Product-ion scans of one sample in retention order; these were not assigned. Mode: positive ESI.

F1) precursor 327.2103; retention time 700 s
99.1032 (109), 121.0626 (89), 135.0877 (71), 137.0726 (56), 137.1367 (68), 151.0732 (88), 175.0728 (56), 183.0234 (80), 192.0491 (64), 207.1464 (59), 209.1142 (143), 209.1904 (61), 211.1887 (69), 213.1168 (79), 222.1322 (101), 230.1962 (65), 237.1618 (64), 241.1065 (77), 297.1783 (67), 307.1093 (59), 308.1783 (63), 308.3274 (72), 310.1822 (68), 310.3290 (96), 325.1630 (68), 325.2111 (999)

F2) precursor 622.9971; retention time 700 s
125.9939 (78), 168.0018 (47), 269.9343 (61), 287.9503 (72), 289.9446 (76), 290.9224 (56), 309.9529 (48), 321.2381 (105), 325.2191 (56), 327.2292 (103), 331.9530 (139), 333.9489 (73), 349.9669 (47), 351.9639 (116), 393.9730 (190), 411.9778 (73), 413.9766 (98), 415.9747 (127), 416.9823 (54), 455.9889 (222), 457.9884 (75), 475.9948 (185), 477.9873 (471), 478.9869 (62), 540.0074 (999), 541.0149 (131), 558.0192 (371), 559.0268 (51)

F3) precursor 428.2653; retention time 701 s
121.0995 (53), 122.9445 (53), 130.9942 (64), 143.0712 (74), 144.0359 (57), 157.1173 (60), 164.0979 (54), 173.0146 (48), 175.1465 (50), 182.0742 (51), 184.0601 (51), 195.0960 (48), 197.0865 (50), 198.0737 (66), 199.0729 (51), 209.0568 (58), 216.0611 (54), 221.0552 (57), 236.1593 (176), 237.1075 (69), 250.1773 (134), 261.2021 (49), 264.1318 (54), 266.1718 (53), 271.2080 (57), 298.1632 (97), 299.1506 (62), 319.3059 (69), 365.2544 (65), 366.2917 (55), 371.2435 (56), 382.2375 (145), 382.2777 (54), 392.3141 (999), 393.3177 (256), 426.2301 (49)

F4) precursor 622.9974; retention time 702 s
204.9739 (44), 247.9337 (51), 250.9172 (43), 267.9438 (48), 269.9333 (33), 287.9486 (40), 289.9387 (108), 290.0009 (36), 290.9183 (45), 291.9328 (41), 292.9252 (55), 309.9554 (36), 311.9413 (37), 327.2290 (44), 331.9483 (183), 349.9654 (74), 351.9569 (80), 353.9550 (95), 354.9373 (56), 371.9701 (37), 373.9617 (50), 392.3085 (35), 393.9716 (151), 413.9737 (98), 415.9740 (114), 455.9877 (177), 457.9939 (60), 475.9935 (154), 477.9851 (397), 478.9990 (51), 540.0045 (999), 541.0076 (113), 558.0140 (307), 559.0135 (39), 620.4352 (42), 621.4965 (34)

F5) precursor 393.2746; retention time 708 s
95.0867 (101), 101.0736 (121), 109.1012 (101), 119.9618 (97), 121.0638 (115), 121.0932 (97), 149.0238 (939), 150.0253 (92), 168.0751 (123), 175.0114 (107), 179.0658 (112), 181.0705 (100), 183.0633 (125), 189.0101 (110), 191.1281 (105), 199.1330 (135), 207.0985 (89), 223.0901 (95), 224.1321 (99), 232.1733 (115), 237.1572 (87), 248.1354 (98), 253.0527 (116), 304.1848 (91), 309.1786 (94), 310.8880 (97), 332.2276 (87), 333.2695 (221), 336.3136 (94), 348.2210 (101), 351.0470 (101), 353.0602 (175), 355.2120 (97), 390.2935 (186), 391.2101 (166), 391.2885 (999)

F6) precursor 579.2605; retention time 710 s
171.0054 (39), 189.0140 (176), 301.1394 (999), 302.1432 (228), 319.1491 (32), 323.1263 (27)

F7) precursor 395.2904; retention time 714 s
107.0109 (336), 120.0770 (270), 133.0870 (606), 134.0958 (460), 150.0203 (280), 165.1213 (350), 166.1013 (287), 167.1375 (340), 176.1039 (296), 179.0768 (343), 188.1532 (303), 194.0822 (556), 194.1728 (343), 233.0214 (240), 234.1065 (260), 235.0825 (366), 235.1605 (430), 249.1073 (266), 255.0939 (253), 260.1632 (270), 275.1625 (266), 277.1742 (350), 291.1677 (560), 336.2318 (703), 347.2998 (310), 348.2373 (237), 348.3111 (326), 349.1632 (260), 349.2119 (283), 351.1707 (287), 363.1187 (253), 375.2984 (246), 393.2247 (999), 393.2724 (353), 393.3082 (836), 393.3950 (253)

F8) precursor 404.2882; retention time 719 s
123.1154 (817), 135.1163 (413), 137.1320 (400), 142.0655 (413), 149.0216 (277), 153.0036 (301), 155.0234 (644), 165.1125 (293), 171.0136 (999), 171.1347 (846), 172.1382 (388), 175.0566 (305), 206.2390 (359), 224.1360 (343), 224.1758 (413), 235.1503 (343), 246.1005 (314), 249.1333 (310), 256.1814 (400), 275.1827 (330), 292.2553 (450), 296.1925 (339), 323.1031 (458), 328.0020 (277), 338.2609 (417), 343.2171 (281), 346.1787 (330), 361.1816 (289), 401.3010 (297), 402.2372 (297), 402.2917 (516), 402.3200 (537)

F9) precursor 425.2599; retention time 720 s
95.0814 (352), 97.0633 (306), 109.1091 (496), 111.1179 (484), 118.0863 (523), 123.0771 (442), 126.0942 (399), 149.0221 (720), 171.0122 (999), 181.0825 (527), 181.1151 (329), 189.1677 (314), 195.1350 (380), 200.0827 (318), 211.1152 (345), 212.1263 (333), 219.1004 (356), 221.2006 (449), 225.0760 (314), 231.1048 (364), 239.0842 (457), 247.1336 (314), 251.1288 (372), 267.1246 (372), 270.1588 (403), 295.1507 (662), 299.1648 (453), 301.1485 (403), 309.1668 (329), 315.1185 (457), 321.0520 (348), 378.2316 (465), 383.3143 (314), 389.2603 (310), 408.3011 (411), 423.3015 (542)

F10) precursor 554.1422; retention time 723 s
169.0296 (40), 207.0332 (46), 223.0631 (720), 224.0642 (132), 225.0449 (679), 226.0447 (134), 227.0201 (107), 227.0387 (118), 237.1031 (57), 252.2308 (37), 266.9967 (106), 267.9945 (45), 268.9800 (63), 281.0504 (196), 282.0502 (47), 282.2810 (38), 283.0338 (62), 285.0080 (554), 286.0105 (131), 287.0100 (74), 299.0609 (999), 300.0630 (185), 301.0578 (126), 303.0172 (92), 304.0208 (37), 327.1940 (50), 355.0689 (824), 356.0695 (278), 357.0669 (122), 358.0732 (51), 359.0247 (115), 361.0220 (49), 371.1003 (93), 373.0781 (126), 551.3153 (43), 551.6317 (91)

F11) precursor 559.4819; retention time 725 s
151.0727 (508), 153.0934 (452), 165.0876 (486), 175.0765 (497), 179.1046 (542), 181.0882 (559), 198.1300 (468), 209.0682 (649), 222.0792 (446), 227.0345 (830), 239.0982 (891), 247.0896 (491), 286.9997 (491), 295.1576 (525), 304.0252 (581), 317.2802 (497), 329.1580 (480), 353.0482 (474), 376.3196 (689), 378.3176 (452), 385.2251 (480), 389.2869 (999), 389.3222 (497), 394.1931 (452), 401.1982 (497), 417.1279 (531), 459.3931 (463), 491.4258 (587), 501.3573 (457), 501.4000 (486), 502.3818 (711), 503.2832 (468), 539.1706 (474), 557.4387 (592), 557.5019 (513), 557.8913 (457)

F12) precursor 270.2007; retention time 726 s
98.0435 (34), 98.0580 (54), 112.0729 (77), 121.0355 (40), 124.0782 (30), 126.0879 (161), 132.9889 (37), 136.0768 (36), 139.0726 (30), 139.1128 (32), 140.1049 (164), 140.9008 (30), 143.0717 (38), 144.0932 (34), 149.0731 (34), 167.0710 (41), 167.1152 (185), 168.1007 (432), 169.0901 (111), 170.0941 (34), 171.1262 (37), 179.1179 (36), 180.1307 (30), 195.0827 (45), 196.1290 (30), 197.1292 (31), 207.1471 (199), 208.1533 (82), 214.1427 (39), 224.1288 (52), 224.1639 (35), 225.1581 (999), 226.1451 (266), 227.1561 (32), 230.1341 (56), 256.1320 (37)

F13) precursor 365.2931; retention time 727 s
95.0865 (54), 121.0635 (31), 121.1030 (35), 122.1010 (34), 124.0733 (28), 138.0936 (45), 150.1272 (32), 153.0737 (29), 154.1564 (51), 166.1569 (29), 177.1262 (27), 177.1590 (26), 180.1376 (66), 194.1906 (51), 196.1838 (38), 198.1058 (30), 200.1285 (28), 203.1669 (37), 208.1691 (152), 222.1871 (137), 235.1312 (31), 267.1278 (26), 302.2847 (52), 304.1749 (31), 304.2953 (26), 306.2813 (37), 307.1775 (54), 320.2922 (999), 321.1779 (64), 321.2970 (231), 322.3125 (34), 346.2862 (57), 348.2894 (671), 349.2865 (58), 363.1691 (56), 363.2488 (61)

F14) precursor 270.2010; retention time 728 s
98.0601 (97), 99.0453 (30), 117.0690 (46), 124.0767 (47), 126.0888 (73), 131.0894 (38), 133.1048 (31), 140.1065 (326), 141.0863 (31), 148.0911 (33), 163.1453 (31), 165.0570 (31), 165.1235 (30), 166.1340 (41), 167.1179 (92), 168.1012 (367), 169.1047 (67), 179.1142 (59), 180.0678 (54), 180.1349 (30), 183.1094 (31), 187.1057 (35), 191.1774 (38), 195.1363 (46), 200.1205 (36), 207.1126 (42), 207.1496 (258), 208.1554 (46), 223.1463 (31), 224.1318 (41), 225.1584 (999), 226.1393 (251), 226.1624 (159), 230.1356 (55), 231.1135 (41), 268.1692 (36)

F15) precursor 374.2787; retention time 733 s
107.0859 (999), 109.0297 (477), 111.0441 (482), 113.0647 (457), 121.0983 (433), 151.1092 (338), 155.1059 (576), 168.0891 (611), 189.1597 (527), 199.0706 (512), 203.1524 (348), 226.8042 (423), 227.0246 (467), 227.1214 (383), 229.0085 (671), 229.1902 (353), 241.2087 (447), 242.0534 (388), 246.1144 (408), 247.0160 (611), 249.0374 (597), 250.0099 (552), 272.0654 (462), 279.1968 (338), 284.2660 (437), 286.0168 (373), 318.1775 (487), 327.3458 (413), 331.1941 (328), 355.2026 (333), 358.3101 (338), 372.2272 (333)

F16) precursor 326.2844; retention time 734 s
95.0884 (226), 96.0915 (57), 97.0644 (55), 97.0983 (88), 99.0811 (61), 107.0851 (74), 108.0878 (54), 109.0997 (83), 110.1068 (50), 121.1029 (107), 123.1192 (96), 125.0950 (69), 125.1323 (46), 137.0646 (44), 139.1105 (46), 151.1444 (44), 152.0756 (53), 164.1371 (45), 179.1200 (51), 193.0855 (66), 207.1969 (47), 213.1115 (56), 219.1540 (60), 221.1611 (63), 222.1625 (52), 242.2436 (48), 247.2390 (83), 249.2647 (56), 265.2476 (59), 269.1200 (56), 308.2918 (999), 309.2158 (56), 309.2765 (294), 310.2779 (134), 310.3027 (84), 324.3544 (50)

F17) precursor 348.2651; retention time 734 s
97.0645 (999), 106.0733 (633), 109.0835 (585), 121.0888 (585), 122.0679 (625), 125.0529 (609), 133.0269 (658), 137.0984 (715), 148.0522 (609), 165.0972 (706), 166.0459 (934), 166.0820 (682), 173.0943 (625), 181.1908 (804), 189.1314 (593), 193.0959 (569), 193.1670 (593), 213.1277 (650), 214.1871 (552), 222.1861 (569), 255.1704 (569), 269.1786 (691), 272.1118 (691), 292.1564 (682), 303.2827 (552), 304.2573 (593), 304.2914 (837), 319.1500 (691), 329.2484 (723), 330.2381 (975), 331.2701 (569), 332.2488 (609), 333.2904 (617), 335.2943 (560), 346.1621 (958), 346.2341 (609)

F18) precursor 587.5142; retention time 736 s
95.0838 (334), 123.0375 (569), 123.1129 (346), 125.0857 (454), 133.0873 (326), 137.0565 (390), 157.1053 (354), 164.0795 (319), 177.1178 (641), 179.0755 (370), 181.0885 (657), 185.1004 (326), 191.1079 (394), 195.0977 (319), 197.1415 (330), 251.1227 (593), 253.0999 (478), 263.0824 (338), 289.1700 (326), 303.0880 (330), 311.1375 (386), 311.2597 (362), 317.2170 (434), 327.1497 (402), 327.2099 (334), 371.2292 (999), 372.2244 (370), 417.4107 (418), 442.3851 (330), 527.4565 (382), 558.0227 (976), 584.4124 (354), 585.2518 (589), 585.4149 (729), 585.4554 (824), 585.5251 (661)

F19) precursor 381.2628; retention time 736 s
95.0895 (94), 98.0521 (80), 112.0759 (200), 122.1011 (87), 126.0909 (175), 139.1166 (81), 143.0882 (70), 150.0909 (76), 167.0952 (69), 168.1019 (106), 178.0829 (104), 180.1018 (107), 193.0826 (111), 206.1256 (89), 223.0949 (98), 225.1553 (352), 232.0705 (85), 234.1113 (335), 236.1301 (168), 238.2135 (118), 263.1406 (167), 264.1340 (69), 264.1742 (124), 279.1674 (250), 279.2067 (69), 281.1319 (103), 281.1783 (98), 291.1679 (718), 292.1761 (139), 295.2000 (96), 305.1461 (100), 322.2072 (152), 336.2264 (999), 337.2290 (280), 354.2359 (70), 364.3210 (107)

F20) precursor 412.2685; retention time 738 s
374.2948 (23), 376.3179 (999), 377.3222 (197)

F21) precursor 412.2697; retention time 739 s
376.3172 (999), 377.3213 (231), 378.3231 (31)

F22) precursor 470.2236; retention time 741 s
95.0859 (40), 109.0996 (48), 123.0419 (43), 123.0825 (68), 141.1123 (50), 147.1140 (53), 163.1483 (43), 164.9972 (50), 171.1220 (36), 177.0871 (43), 179.0700 (39), 181.1143 (39), 201.0237 (36), 205.1563 (36), 209.0748 (54), 221.0704 (53), 235.0938 (49), 243.0298 (37), 272.1876 (51), 279.1961 (50), 281.0002 (39), 291.1564 (35), 324.1416 (46), 359.3044 (41), 360.1421 (36), 376.2452 (35), 376.2682 (52), 376.3167 (999), 377.3217 (250), 378.3235 (98), 399.2815 (58), 412.3083 (84), 414.2997 (40), 415.2732 (64), 425.2830 (42), 467.5345 (51)

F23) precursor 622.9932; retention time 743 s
95.0853 (93), 119.0881 (49), 123.0417 (104), 168.0062 (48), 267.9403 (78), 269.9427 (50), 288.9308 (55), 289.9425 (76), 292.9193 (57), 295.1498 (48), 331.9473 (110), 332.9321 (72), 350.3183 (70), 351.2916 (57), 351.9576 (77), 352.9431 (73), 391.9790 (87), 393.9721 (263), 395.9523 (63), 412.9816 (45), 413.9763 (202), 414.9612 (83), 414.9901 (79), 415.9713 (52), 455.9869 (144), 457.9788 (74), 475.9922 (117), 477.9902 (473), 478.9769 (78), 494.0066 (80), 540.0063 (999), 541.0053 (166), 542.0095 (49), 558.0161 (421), 602.0381 (46), 621.4139 (50)

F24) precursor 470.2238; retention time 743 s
110.0685 (70), 123.0822 (64), 124.0885 (62), 165.0187 (58), 166.1174 (88), 170.1521 (63), 188.0246 (81), 191.1547 (71), 209.0816 (67), 211.0471 (82), 217.1651 (52), 221.1477 (115), 231.7563 (53), 250.1824 (64), 279.1408 (61), 287.1761 (74), 314.1795 (69), 327.0939 (64), 336.1605 (51), 343.2229 (62), 350.1412 (50), 352.8593 (78), 354.1593 (53), 366.1649 (55), 376.3171 (999), 377.3169 (273), 379.2455 (52), 400.2978 (66), 404.9659 (68), 412.2864 (73), 425.2096 (58)

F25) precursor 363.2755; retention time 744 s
120.9065 (60), 135.1172 (50), 147.1196 (38), 148.0958 (40), 148.9675 (60), 149.0190 (43), 162.1219 (38), 193.1375 (41), 203.0243 (41), 205.1157 (55), 219.1819 (39), 245.1064 (43), 276.1009 (43), 279.1673 (48), 281.2079 (40), 285.9531 (48), 317.2962 (301), 318.0463 (48), 319.1553 (58), 324.1771 (38), 329.1872 (52), 341.2320 (42), 345.2084 (45), 345.2895 (999), 346.2924 (341), 347.1784 (55), 348.2835 (38), 361.1462 (50), 361.2806 (37)

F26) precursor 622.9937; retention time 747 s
122.1097 (62), 226.1775 (50), 246.9246 (39), 247.9453 (37), 267.1280 (40), 269.9294 (114), 271.1567 (49), 287.9418 (73), 288.9265 (47), 289.9429 (142), 290.9295 (66), 329.9635 (55), 331.9526 (153), 333.9454 (77), 334.3149 (71), 351.9585 (52), 352.9512 (88), 353.9575 (57), 371.9719 (38), 376.3221 (48), 391.9740 (72), 393.9716 (146), 413.9787 (90), 415.9656 (134), 455.9910 (221), 475.9901 (252), 477.9863 (315), 478.9870 (72), 496.0101 (38), 540.0073 (999), 541.0154 (82), 558.0114 (280), 559.0429 (45), 560.5268 (40), 561.5408 (60), 621.4362 (54)

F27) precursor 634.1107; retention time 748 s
111.0408 (187), 123.0418 (312), 179.0657 (209), 180.0738 (189), 221.0722 (195), 223.0591 (420), 224.0725 (219), 225.0526 (242), 227.0454 (277), 230.0264 (193), 235.1672 (221), 237.0839 (224), 269.0145 (277), 277.1364 (197), 285.0058 (287), 286.0074 (246), 287.0052 (390), 300.0533 (205), 301.0610 (412), 302.0597 (187), 305.0135 (236), 335.2126 (238), 350.2724 (195), 351.0660 (248), 355.0654 (511), 356.0672 (511), 357.0099 (238), 357.0666 (999), 358.0694 (548), 359.0812 (269), 361.0211 (383), 376.3201 (511), 387.3017 (191), 432.0839 (205), 632.4393 (293), 632.4989 (219)

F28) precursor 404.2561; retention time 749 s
109.1030 (154), 132.0601 (61), 137.0993 (77), 149.0318 (98), 150.0899 (76), 162.1015 (90), 166.0518 (132), 170.9841 (94), 181.0703 (60), 219.1725 (83), 229.0829 (58), 229.1424 (58), 237.1096 (89), 264.2712 (56), 275.2370 (56), 285.1446 (75), 286.2224 (54), 292.1882 (60), 294.1258 (55), 294.2746 (178), 303.1926 (89), 335.0269 (55), 335.2208 (74), 340.2827 (999), 341.2876 (216), 385.2816 (56), 387.2160 (66), 388.2913 (56)

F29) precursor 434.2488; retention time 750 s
126.0715 (59), 127.0590 (53), 137.0703 (44), 137.1011 (57), 149.0206 (34), 150.0301 (36), 155.0961 (57), 163.1110 (34), 164.9895 (41), 193.0846 (39), 200.1530 (49), 221.1740 (38), 221.2041 (39), 227.1743 (53), 229.0483 (41), 250.2730 (47), 273.1308 (36), 329.2140 (58), 366.3045 (70), 367.3060 (72), 368.3067 (39), 373.1932 (38), 374.1600 (38), 374.2061 (35), 376.2260 (48), 376.3180 (999), 377.3188 (231), 389.2014 (43), 390.2583 (36), 397.2657 (92), 399.2774 (62), 400.2827 (34), 401.2746 (35), 404.1978 (47), 408.4451 (39), 413.1547 (46)

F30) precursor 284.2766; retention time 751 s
109.0673 (69), 111.0440 (86), 112.1200 (88), 121.0858 (83), 126.0812 (95), 142.1545 (65), 144.1350 (109), 149.0937 (147), 158.1469 (100), 167.1151 (297), 168.1029 (152), 172.1684 (83), 187.0901 (79), 212.1637 (92), 224.1489 (77), 225.1596 (342), 226.1772 (83), 228.2303 (999), 229.2352 (256), 234.1186 (73)

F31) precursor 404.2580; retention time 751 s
121.0276 (65), 123.0419 (75), 137.0603 (60), 147.0774 (63), 147.1343 (87), 149.0223 (55), 166.0509 (267), 189.1750 (80), 192.0987 (57), 203.0974 (47), 225.0729 (68), 239.2368 (50), 247.1503 (70), 257.1873 (49), 265.2635 (47), 275.0803 (65), 285.1725 (55), 294.2768 (306), 317.1721 (48), 322.2095 (54), 340.2803 (999), 341.2979 (88), 342.2880 (75), 346.2818 (55), 356.2918 (85), 359.1899 (85), 362.1582 (72)

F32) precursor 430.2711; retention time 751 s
108.0876 (62), 109.0991 (66), 148.0355 (66), 149.0265 (102), 149.1339 (76), 166.0524 (223), 169.1546 (55), 173.0079 (58), 175.0895 (52), 189.0112 (67), 194.0772 (57), 195.1020 (65), 197.1331 (55), 208.1448 (54), 237.1052 (74), 243.1284 (65), 260.0953 (106), 265.1648 (64), 291.2791 (102), 298.1510 (52), 310.1392 (59), 311.0211 (60), 320.2870 (83), 366.3001 (999), 367.3041 (184), 368.3042 (72), 383.1800 (54), 387.1982 (87), 412.3084 (90), 415.2479 (52), 427.2867 (57), 428.3078 (254)

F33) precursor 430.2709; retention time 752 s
123.0773 (57), 127.0779 (73), 132.0182 (50), 149.0237 (115), 150.0234 (71), 156.0621 (70), 160.0758 (59), 162.0474 (94), 165.0872 (57), 166.0522 (273), 177.0851 (56), 182.1155 (55), 182.1564 (68), 197.0721 (57), 204.1528 (77), 208.1039 (57), 221.0390 (54), 233.0950 (51), 248.1017 (71), 253.1014 (57), 271.1313 (50), 277.0228 (51), 281.1289 (51), 292.2658 (71), 298.1647 (75), 299.1738 (57), 320.2981 (132), 321.3007 (94), 366.2997 (999), 367.3011 (285), 370.2536 (55), 373.2312 (55), 382.2406 (95), 397.0952 (52), 410.2849 (80), 428.2775 (52)

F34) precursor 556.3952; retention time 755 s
109.1169 (28), 119.0297 (31), 123.1168 (31), 135.1161 (35), 136.0609 (999), 137.0412 (45), 137.0623 (77), 140.0762 (32), 148.0625 (45), 163.0733 (60), 179.1017 (24), 195.1083 (26), 198.1542 (27), 201.0903 (25), 204.1223 (167), 221.1186 (27), 234.1119 (27), 247.1625 (26), 251.1351 (40), 311.2838 (29), 317.2758 (27), 322.0930 (29), 335.2870 (81), 348.1550 (40), 351.1815 (30), 352.3158 (30), 399.2824 (27), 440.2073 (26), 470.3527 (42), 487.3723 (223), 488.3719 (169), 489.3778 (86), 490.3617 (43), 500.3493 (30), 506.3599 (26), 553.5551 (28)

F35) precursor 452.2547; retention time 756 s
112.0816 (153), 118.0854 (142), 124.0419 (183), 136.0501 (148), 144.0548 (159), 153.1277 (122), 165.0907 (172), 184.9795 (151), 188.0361 (673), 191.1418 (159), 222.1104 (215), 223.0943 (255), 239.1261 (124), 253.1089 (192), 261.1465 (129), 279.1912 (129), 281.1369 (126), 281.1842 (124), 297.2345 (172), 304.1845 (204), 305.2123 (189), 335.1704 (154), 351.2916 (129), 360.2576 (154), 361.2599 (134), 388.2822 (999), 389.2858 (245), 393.2584 (138), 395.2064 (151), 395.2791 (130), 432.3276 (126), 449.2607 (148), 449.4009 (151), 450.1402 (172), 450.2304 (208), 450.3378 (137)

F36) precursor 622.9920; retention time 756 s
95.0468 (49), 179.9928 (48), 186.9639 (46), 207.0987 (58), 212.1190 (48), 243.1218 (57), 263.1227 (51), 267.9391 (53), 268.9226 (83), 269.9460 (49), 283.2643 (130), 289.9456 (56), 290.9189 (69), 308.9336 (70), 310.3020 (50), 331.9529 (101), 333.9453 (69), 351.9453 (48), 354.9494 (70), 373.9645 (61), 393.9729 (220), 413.9707 (199), 415.9705 (52), 455.9851 (122), 457.9891 (71), 475.9957 (160), 477.9903 (393), 503.3026 (46), 540.0056 (999), 541.0046 (96), 558.0132 (170), 620.4854 (46), 621.4222 (58)

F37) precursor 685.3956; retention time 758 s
97.1056 (755), 123.0237 (463), 123.0395 (664), 125.0944 (469), 132.0604 (560), 149.9868 (609), 151.0687 (682), 191.1033 (645), 223.0599 (591), 227.2097 (639), 239.0829 (500), 249.1027 (579), 259.1223 (505), 293.0168 (524), 307.1468 (536), 354.2059 (676), 356.0863 (475), 359.0285 (548), 376.3204 (500), 377.3033 (536), 405.2209 (475), 426.2480 (798), 474.2703 (664), 495.2251 (481), 496.2714 (719), 497.2711 (847), 552.3382 (999), 554.3445 (627), 567.2133 (639), 592.2911 (475), 606.5706 (500), 608.3863 (536), 628.5186 (518), 629.0080 (500), 665.4841 (731), 681.2690 (518)

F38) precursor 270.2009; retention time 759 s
98.0590 (81), 110.0977 (25), 113.0776 (27), 121.1037 (34), 122.0963 (27), 124.1135 (27), 125.0817 (22), 126.0926 (61), 126.1326 (28), 127.0916 (22), 134.0820 (29), 140.1068 (246), 141.1095 (29), 147.1109 (25), 149.1069 (32), 150.0940 (22), 151.0692 (32), 167.1171 (182), 168.1017 (540), 169.0816 (39), 169.1090 (28), 170.0950 (37), 177.1264 (25), 179.1116 (64), 180.1004 (26), 180.1356 (24), 192.1010 (34), 207.1453 (224), 210.1111 (22), 224.1299 (32), 225.1583 (999), 226.1463 (258), 227.1661 (51), 230.1462 (44), 256.2595 (60), 268.2352 (24)

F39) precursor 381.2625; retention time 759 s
98.0573 (117), 109.0640 (118), 112.0731 (125), 121.0662 (90), 125.0244 (107), 126.0898 (107), 133.0211 (135), 150.0898 (110), 159.1196 (180), 175.1076 (98), 180.1020 (303), 195.1003 (91), 206.1175 (359), 225.1631 (308), 227.1425 (95), 229.0368 (146), 234.1133 (328), 263.1725 (144), 265.1800 (97), 279.1707 (295), 280.1783 (176), 291.1685 (999), 292.1794 (180), 293.1652 (97), 311.1436 (128), 313.2095 (92), 322.2131 (201), 335.1495 (164), 336.2253 (809), 336.2678 (93), 337.2337 (291), 338.2355 (131), 340.1938 (98), 340.3573 (185), 379.1548 (129), 379.3291 (112)

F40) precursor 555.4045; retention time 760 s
112.0763 (22), 119.0396 (28), 133.1015 (23), 136.0609 (999), 137.0625 (72), 137.1336 (22), 148.0625 (46), 151.1085 (22), 193.0956 (25), 204.1243 (191), 205.1267 (27), 209.0785 (22), 225.0414 (22), 239.1146 (28), 293.1461 (27), 307.2990 (34), 335.2998 (32), 336.2914 (27), 352.3227 (54), 355.0638 (20), 470.3520 (45), 487.3717 (346), 488.3781 (126), 489.3702 (38), 552.6370 (35), 553.3813 (23)

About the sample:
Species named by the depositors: Colostethus panamansis
Instrument: maXis
Extract: ethyl acetate
Setting: ventral skin
Medium: R2A broth
Data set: 3D molecular cartography of the Panamanian rocket frog Colostethus panamansis (Dendrobatidae)
Accession: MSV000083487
